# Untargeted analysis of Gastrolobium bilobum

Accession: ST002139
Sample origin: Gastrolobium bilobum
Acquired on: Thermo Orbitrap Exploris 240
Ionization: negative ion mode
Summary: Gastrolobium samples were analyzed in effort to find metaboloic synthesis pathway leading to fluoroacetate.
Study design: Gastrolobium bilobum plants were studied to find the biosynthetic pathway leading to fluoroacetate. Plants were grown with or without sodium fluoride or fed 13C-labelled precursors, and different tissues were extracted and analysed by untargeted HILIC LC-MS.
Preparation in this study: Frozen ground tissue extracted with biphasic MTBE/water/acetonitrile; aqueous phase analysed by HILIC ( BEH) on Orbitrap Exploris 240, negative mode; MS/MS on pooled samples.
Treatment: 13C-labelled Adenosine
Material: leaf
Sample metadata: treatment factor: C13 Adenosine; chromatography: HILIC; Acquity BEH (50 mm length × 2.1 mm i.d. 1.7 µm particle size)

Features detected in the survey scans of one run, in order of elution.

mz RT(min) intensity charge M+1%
185.9474 0.61 5.0e4 - -
450.1983 0.61 6.2e5 1 22
80.9748 0.61 1.4e5 - -
201.0768 0.61 1.0e5 - -
136.8629 0.61 6.6e4 - -
82.9719 0.61 5.8e4 - -
433.2081 0.61 3.4e5 1 26
233.9364 0.61 1.4e5 - -
245.9836 0.61 1.3e5 - -
423.1791 0.61 1.1e5 1 30
344.9790 0.61 8.6e4 - -
342.8774 0.61 4.9e4 - -
388.0887 0.62 1.9e5 1 21
313.0903 0.62 4.1e5 - -
171.9469 0.62 1.2e5 - -
335.8911 0.62 6.2e4 - -
184.9843 0.62 5.5e4 - -
146.0347 0.62 5.0e4 - -
300.1089 0.63 5.1e4 - -
286.0713 0.63 6.1e5 1 11
197.8898 0.63 1.4e5 - -
146.9229 0.63 5.3e4 - -
192.9287 0.63 1.0e5 - -
421.1636 0.63 6.7e4 - -
315.8335 0.63 5.6e4 - -
258.9159 0.64 1.7e5 - -
314.0939 0.64 5.4e4 - -
180.9731 0.64 5.3e4 - -
170.0459 0.64 5.1e4 - -
93.0079 0.64 4.0e5 - -
101.9338 0.64 1.5e5 - -
119.9470 0.64 8.3e4 - -
215.0561 0.64 1.2e5 - -
136.8917 0.64 6.1e4 - -
339.8384 0.65 7.2e4 - -
87.0087 0.65 6.5e4 - -
129.9758 0.65 1.7e5 - -
180.8996 0.65 1.3e5 - -
390.8703 0.65 1.1e5 1 33
102.0196 0.65 1.0e5 - -
197.9632 0.65 1.9e5 - -
188.9332 0.65 9.5e4 - -
278.0743 0.65 4.9e4 - -
227.0587 0.66 3.9e5 - -
175.9812 0.66 8.6e4 - -
362.8755 0.66 6.5e4 - -
97.0294 0.66 1.4e5 - -
132.0302 0.66 7.0e4 - -
258.9550 0.66 6.1e4 - -
273.0228 0.66 2.2e5 1 12
323.0197 0.66 6.4e4 - -
222.0255 0.67 2.9e5 - -
244.0074 0.67 8.6e4 - -
281.0626 0.67 7.9e4 - -
545.0914 0.67 5.3e4 - -
542.1157 0.68 1.3e5 1 33
541.1031 0.68 9.7e4 - -
479.1185 0.68 7.3e4 - -
229.9010 0.68 7.0e4 - -
232.1190 0.68 6.9e4 - -
53.0119 0.68 5.8e4 - -
389.0517 0.68 5.2e4 - -
295.1147 0.68 7.9e4 - -
181.9951 0.68 7.1e4 - -
540.0996 0.68 3.7e5 - -
240.0361 0.68 2.2e5 - -
297.1039 0.68 2.1e5 - -
213.0170 0.68 9.3e4 - -
177.0404 0.68 6.7e4 - -
134.8946 0.69 1.4e5 - -
98.9392 0.69 6.3e4 - -
314.0130 0.69 5.7e4 - -
163.8974 0.69 5.3e4 - -
133.9918 0.69 5.2e4 - -
236.9528 0.69 5.2e4 - -
93.0079 0.69 4.0e5 - -
129.9364 0.69 1.5e5 - -
291.0334 0.69 1.1e5 - -
188.9418 0.69 7.4e4 - -
223.0572 0.70 6.3e5 - -
196.0382 0.70 1.9e5 - -
274.0544 0.70 1.1e5 - -
364.0875 0.70 1.6e5 1 13
299.9191 0.70 1.3e5 - -
198.0353 0.70 7.5e4 - -
79.0176 0.70 5.4e4 - -
267.9528 0.70 5.9e4 - -
231.9165 0.70 5.0e4 - -
102.9488 0.71 8.7e4 - -
102.9568 0.71 5.5e4 - -
189.9316 0.72 6.7e4 - -
326.9034 0.72 6.4e4 - -
160.8420 0.73 2.8e5 - -
169.8340 0.73 1.2e5 - -
355.1035 0.73 5.8e4 - -
176.0645 0.74 1.1e5 - -
286.9863 0.74 1.1e5 - -
418.0992 0.74 9.0e4 - -
389.1353 0.74 7.5e4 - -
421.1638 0.74 7.4e4 - -
